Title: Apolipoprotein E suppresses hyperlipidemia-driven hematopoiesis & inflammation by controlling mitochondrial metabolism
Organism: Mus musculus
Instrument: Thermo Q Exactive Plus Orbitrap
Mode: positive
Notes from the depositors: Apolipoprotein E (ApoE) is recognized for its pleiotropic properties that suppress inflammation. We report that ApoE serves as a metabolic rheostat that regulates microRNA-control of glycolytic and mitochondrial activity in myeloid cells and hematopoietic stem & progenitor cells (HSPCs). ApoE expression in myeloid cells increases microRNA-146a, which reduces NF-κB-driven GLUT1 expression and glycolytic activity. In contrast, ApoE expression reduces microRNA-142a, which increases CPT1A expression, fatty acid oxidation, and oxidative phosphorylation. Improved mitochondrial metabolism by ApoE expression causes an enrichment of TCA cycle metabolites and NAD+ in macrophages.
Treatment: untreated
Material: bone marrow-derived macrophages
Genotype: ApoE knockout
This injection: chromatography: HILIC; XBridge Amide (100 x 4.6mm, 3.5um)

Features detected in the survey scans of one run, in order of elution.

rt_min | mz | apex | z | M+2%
3.47 | 186.1488 | 5.9e5 | - | -
3.47 | 240.1907 | 4.9e5 | - | -
3.47 | 234.1491 | 4.5e5 | - | -
3.47 | 289.1625 | 3.6e5 | - | -
3.47 | 216.1957 | 3.4e5 | - | -
3.47 | 67.0418 | 3.4e5 | - | -
3.47 | 330.2460 | 3.2e5 | - | -
3.47 | 219.1744 | 2.8e5 | - | -
3.47 | 198.1488 | 2.8e5 | - | -
3.47 | 147.1016 | 2.2e5 | - | -
3.47 | 299.1614 | 2.0e5 | - | -
3.47 | 183.0615 | 1.5e5 | - | -
3.47 | 84.0574 | 1.3e5 | - | -
3.47 | 136.0618 | 1.2e5 | - | -
3.47 | 357.1306 | 1.2e5 | - | -
3.47 | 172.0968 | 1.0e5 | - | -
3.50 | 114.0663 | 8.3e5 | - | -
3.50 | 208.1543 | 5.6e5 | - | -
3.50 | 117.0910 | 5.1e5 | - | -
3.50 | 273.1826 | 4.7e5 | - | -
3.50 | 229.0839 | 3.2e5 | - | -
3.50 | 224.1492 | 2.9e5 | - | -
3.50 | 352.1943 | 2.5e5 | - | -
3.50 | 72.0808 | 1.7e5 | - | -
3.50 | 385.2196 | 1.7e5 | - | -
3.50 | 235.1902 | 1.6e5 | - | -
3.50 | 401.1936 | 1.5e5 | - | -
3.50 | 122.0965 | 1.3e5 | - | -
3.50 | 358.2949 | 1.3e5 | - | -
3.50 | 407.2748 | 1.1e5 | - | -
3.50 | 179.1067 | 8.9e4 | - | -
3.53 | 175.1329 | 6.0e5 | - | -
3.53 | 191.1278 | 5.5e5 | - | -
3.53 | 233.1746 | 3.2e5 | - | -
3.53 | 62.7953 | 2.7e5 | - | -
3.53 | 699.4041 | 2.5e5 | - | -
3.53 | 141.0910 | 2.3e5 | - | -
3.53 | 313.1621 | 2.2e5 | - | -
3.53 | 371.2043 | 2.2e5 | - | -
3.53 | 423.2701 | 2.0e5 | - | -
3.53 | 214.1439 | 1.9e5 | - | -
3.53 | 327.1776 | 1.6e5 | - | -
3.53 | 281.1733 | 1.3e5 | - | -
3.53 | 166.0516 | 1.3e5 | - | -
3.53 | 100.0757 | 1.3e5 | - | -
3.53 | 173.1171 | 1.2e5 | - | -
3.53 | 194.1152 | 1.1e5 | - | -
3.53 | 443.2615 | 1.1e5 | - | -
3.53 | 199.0392 | 1.0e5 | - | -
3.53 | 70.0652 | 9.3e4 | - | -
3.53 | 187.1263 | 7.1e4 | - | -
3.56 | 172.1332 | 6.5e5 | - | -
3.56 | 403.1729 | 6.2e5 | - | -
3.56 | 228.1596 | 4.1e5 | - | -
3.56 | 382.2435 | 3.8e5 | - | -
3.56 | 196.1697 | 3.7e5 | - | -
3.56 | 436.1964 | 3.6e5 | - | -
3.56 | 210.1487 | 3.2e5 | - | -
3.56 | 309.2380 | 3.0e5 | - | -
3.56 | 289.1277 | 2.9e5 | - | -
3.56 | 387.1988 | 2.8e5 | - | -
3.56 | 401.2146 | 2.2e5 | - | -
3.56 | 329.1360 | 2.2e5 | - | -
3.56 | 417.1885 | 2.0e5 | - | -
3.56 | 461.2145 | 1.8e5 | - | -
3.56 | 344.2793 | 1.6e5 | - | -
3.56 | 292.1755 | 1.5e5 | - | -
3.56 | 295.2114 | 1.4e5 | - | -
3.56 | 286.2125 | 1.4e5 | - | -
3.56 | 243.1339 | 1.3e5 | - | -
3.56 | 335.2193 | 1.3e5 | - | -
3.56 | 288.2530 | 1.3e5 | - | -
3.56 | 83.0630 | 1.3e5 | - | -
3.56 | 457.1258 | 1.2e5 | - | -
3.56 | 281.0897 | 1.2e5 | - | -
3.56 | 321.2632 | 1.2e5 | - | -
3.56 | 183.1017 | 1.2e5 | - | -
3.56 | 202.9693 | 1.1e5 | - | -
3.56 | 128.0706 | 1.1e5 | - | -
3.56 | 379.2328 | 9.4e4 | - | -
3.56 | 291.1800 | 9.2e4 | - | -
3.59 | 884.6144 | 9.7e5 | 1 | -
3.59 | 882.5986 | 8.3e5 | 1 | -
3.59 | 257.2224 | 6.5e5 | - | -
3.59 | 886.6290 | 5.0e5 | 1 | -
3.59 | 880.5821 | 4.6e5 | 1 | -
3.59 | 848.6497 | 3.8e5 | - | -
3.59 | 517.4729 | 3.3e5 | - | -
3.59 | 350.2172 | 3.0e5 | - | -
3.59 | 346.2587 | 2.9e5 | - | -
3.59 | 351.1932 | 2.6e5 | - | -
3.59 | 371.1455 | 2.1e5 | - | -
3.59 | 266.1153 | 2.1e5 | - | -
3.59 | 268.1760 | 2.0e5 | - | -
3.59 | 346.3313 | 1.7e5 | - | -
3.59 | 218.9435 | 1.5e5 | - | -
3.59 | 391.2444 | 1.2e5 | - | -
3.61 | 88.4001 | 9.3e5 | - | -
3.61 | 864.6460 | 7.3e5 | - | -
3.61 | 862.6301 | 7.0e5 | 1 | -
3.61 | 330.2638 | 5.5e5 | - | -
3.61 | 88.3987 | 5.2e5 | - | -
3.61 | 850.6648 | 3.5e5 | - | -
3.61 | 531.4887 | 3.3e5 | - | -
3.61 | 804.5873 | 3.1e5 | - | -
3.61 | 88.0647 | 3.0e5 | - | -
3.61 | 519.4888 | 1.9e5 | - | -
3.61 | 237.1334 | 1.4e5 | - | -
3.64 | 284.1704 | 9.2e5 | - | -
3.64 | 89.9534 | 9.0e5 | - | -
3.64 | 848.5544 | 8.8e5 | 1 | 16
3.64 | 85.5095 | 8.4e5 | - | -
3.64 | 90.1774 | 8.3e5 | - | -
3.64 | 88.2872 | 8.2e5 | - | -
3.64 | 86.9496 | 7.8e5 | - | -
3.64 | 90.0646 | 6.6e5 | - | -
3.64 | 261.0736 | 5.7e5 | - | -
3.64 | 85.1741 | 5.4e5 | - | -
3.64 | 820.5832 | 5.3e5 | 1 | -
3.64 | 806.6029 | 5.1e5 | - | -
3.64 | 503.4572 | 5.0e5 | - | -
3.64 | 223.1175 | 4.8e5 | - | -
3.64 | 89.9518 | 4.5e5 | - | -
3.64 | 85.5081 | 4.1e5 | - | -
3.64 | 305.0995 | 4.1e5 | - | -
3.64 | 90.1758 | 3.8e5 | - | -
3.64 | 828.5516 | 3.2e5 | - | -
3.64 | 92.7325 | 3.2e5 | - | -
3.64 | 85.1726 | 2.6e5 | - | -
3.64 | 89.7294 | 2.6e5 | - | -
3.64 | 89.6165 | 2.4e5 | - | -
3.64 | 332.2429 | 2.4e5 | - | -
3.64 | 140.0017 | 1.5e5 | - | -
3.64 | 85.6208 | 1.5e5 | - | -
3.64 | 85.2844 | 1.4e5 | - | -
3.64 | 388.2690 | 1.4e5 | - | -
3.64 | 328.1965 | 1.3e5 | - | -
3.67 | 774.5422 | 8.5e5 | 1 | -
3.67 | 276.1594 | 8.4e5 | - | -
3.67 | 764.5570 | 8.1e5 | 1 | -
3.67 | 85.3961 | 8.1e5 | - | -
3.67 | 89.8403 | 7.7e5 | - | -
3.67 | 254.1961 | 7.2e5 | - | -
3.67 | 87.0612 | 5.6e5 | - | -
3.67 | 89.6180 | 4.4e5 | - | -
3.67 | 800.6127 | 4.0e5 | - | -
3.67 | 86.7261 | 1.2e5 | - | -
3.70 | 87.3992 | 7.9e5 | - | -
3.70 | 778.5358 | 5.1e5 | 1 | -
3.70 | 87.1752 | 4.4e5 | - | -
3.70 | 87.3977 | 3.4e5 | - | -
3.70 | 824.5522 | 3.2e5 | - | -
3.70 | 87.5107 | 3.2e5 | - | -
3.70 | 90.0638 | 3.0e5 | - | -
3.70 | 841.6223 | 2.9e5 | - | -
3.70 | 86.7273 | 2.6e5 | - | -
3.70 | 83.3928 | 2.1e5 | - | -
3.70 | 87.6229 | 1.7e5 | - | -
3.70 | 87.5092 | 1.6e5 | - | -
3.70 | 97.0760 | 1.3e5 | - | -
3.70 | 331.2671 | 1.1e5 | - | -
3.72 | 738.5421 | 9.7e5 | 1 | -
3.72 | 344.3157 | 8.6e5 | - | -
3.72 | 158.1175 | 4.3e5 | - | -
3.72 | 80.5022 | 4.1e5 | - | -
3.72 | 760.6546 | 3.7e5 | - | -
3.72 | 818.6363 | 3.5e5 | - | -
3.72 | 502.3219 | 1.9e5 | - | -
3.72 | 84.3949 | 1.4e5 | - | -
3.72 | 130.0863 | 1.2e5 | - | -
3.75 | 81.3940 | 9.4e5 | - | -
3.75 | 84.2846 | 6.5e5 | - | -
3.75 | 218.9819 | 5.9e5 | - | -
3.75 | 84.6186 | 5.2e5 | - | -
3.75 | 796.5218 | 4.7e5 | - | -
3.75 | 716.5574 | 4.5e5 | - | -
3.75 | 722.5113 | 3.6e5 | - | -
3.75 | 84.2832 | 3.4e5 | - | -
3.75 | 790.5373 | 3.1e5 | 1 | -
3.75 | 546.3490 | 2.6e5 | - | -
3.75 | 244.0346 | 2.6e5 | - | -
3.75 | 850.5937 | 2.6e5 | - | -
3.75 | 710.5112 | 2.3e5 | - | -
3.75 | 762.4800 | 2.2e5 | - | -
3.75 | 190.1441 | 2.1e5 | - | -
3.75 | 81.5042 | 1.9e5 | - | -
3.75 | 816.6214 | 1.8e5 | - | -
3.75 | 199.1806 | 1.3e5 | - | -
3.75 | 84.0574 | 1.0e5 | - | -
3.78 | 868.6407 | 9.1e5 | 1 | -
3.78 | 740.5211 | 8.4e5 | 1 | 26
3.78 | 84.5070 | 7.9e5 | - | -
3.78 | 770.5085 | 7.2e5 | 1 | -
3.78 | 166.0863 | 6.5e5 | - | -
3.78 | 326.3781 | 6.5e5 | - | -
3.78 | 442.3062 | 5.8e5 | - | -
3.78 | 764.5210 | 5.4e5 | - | -
3.78 | 81.3926 | 5.0e5 | - | -
3.78 | 826.5954 | 4.6e5 | 1 | -
3.78 | 692.5573 | 4.4e5 | - | -
